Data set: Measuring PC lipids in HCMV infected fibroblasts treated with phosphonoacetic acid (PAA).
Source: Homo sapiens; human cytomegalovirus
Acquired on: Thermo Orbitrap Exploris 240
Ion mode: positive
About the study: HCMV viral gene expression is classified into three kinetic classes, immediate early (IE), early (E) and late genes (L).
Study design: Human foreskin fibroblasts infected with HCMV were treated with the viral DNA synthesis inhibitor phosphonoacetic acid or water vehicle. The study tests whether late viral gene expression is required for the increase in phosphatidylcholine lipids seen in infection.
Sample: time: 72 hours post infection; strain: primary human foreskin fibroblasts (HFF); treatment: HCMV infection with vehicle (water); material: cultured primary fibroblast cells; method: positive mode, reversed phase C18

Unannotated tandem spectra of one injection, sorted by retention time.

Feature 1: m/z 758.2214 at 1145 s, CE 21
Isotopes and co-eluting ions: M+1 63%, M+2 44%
m/z:
758.221 503.109 491.706 429.088 415.037 359.030 355.069 341.017 299.062 281.051 249.756 239.094 227.751 225.043 221.085 149.045 129.058 99.118 80.915
intensity:
100.0 14.3 3.2 15.1 14.5 15.6 15.1 7.8 27.0 12.4 3.2 5.1 2.9 3.1 5.0 10.7 2.9 3.2 3.1

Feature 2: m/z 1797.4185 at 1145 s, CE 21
m/z:
1477.357 339.282 227.172 178.448
intensity:
100.0 97.0 82.1 79.6

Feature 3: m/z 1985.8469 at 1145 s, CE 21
m/z:
1030.065 997.382 790.464 730.610 674.343 633.777 552.719 473.098 414.306 406.390 302.717 243.865 242.610
intensity:
77.5 78.4 82.7 74.6 76.9 78.4 100.0 80.1 73.7 77.3 87.5 89.8 81.3

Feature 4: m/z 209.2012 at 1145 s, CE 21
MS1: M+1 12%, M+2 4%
m/z:
209.201 167.034 149.023
intensity:
100.0 0.6 4.2

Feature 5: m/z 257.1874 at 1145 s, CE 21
m/z:
257.188 210.814 204.866 195.013 194.009 84.060
intensity:
100.0 0.8 0.9 2.4 1.4 1.1

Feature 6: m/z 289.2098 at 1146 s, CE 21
m/z:
244.998 195.017 141.230 128.684 117.616 116.588 88.112 71.296 69.354 55.882 52.240
intensity:
11.5 10.8 11.0 12.3 10.6 10.1 100.0 9.1 9.5 10.1 9.3

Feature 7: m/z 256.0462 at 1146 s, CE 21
m/z:
256.046 194.009 125.107
intensity:
100.0 66.4 10.9

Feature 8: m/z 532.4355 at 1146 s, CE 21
m/z:
205.919 202.090 158.938 142.123 79.022
intensity:
20.2 37.0 20.0 100.0 21.8

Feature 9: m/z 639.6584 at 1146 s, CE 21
m/z:
639.658 566.568 385.247 369.270 338.922 243.847 171.847 169.993 103.131 102.128 78.044
intensity:
19.7 16.6 12.8 11.2 11.6 11.5 11.4 12.2 15.9 100.0 11.9

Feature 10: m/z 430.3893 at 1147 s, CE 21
m/z:
430.389 387.459 349.863 342.016 259.912 211.265 158.964 98.984 68.994 64.977 60.081 51.971
intensity:
16.6 7.4 7.4 8.2 7.4 7.1 100.0 8.0 8.0 11.9 22.4 6.4

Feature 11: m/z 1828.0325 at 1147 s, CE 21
m/z:
1595.551 1026.759 850.616 560.834 433.784 367.719 178.104
intensity:
77.0 79.7 73.2 100.0 67.3 65.7 75.2

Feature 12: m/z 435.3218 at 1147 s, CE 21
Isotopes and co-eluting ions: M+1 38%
m/z:
435.325 302.618 115.290 92.382 80.534 78.794 71.733 68.892 67.661 67.624 56.568 54.573 50.040
intensity:
100.0 30.6 34.5 29.9 28.8 28.2 30.6 34.8 32.3 30.6 38.1 31.4 29.2
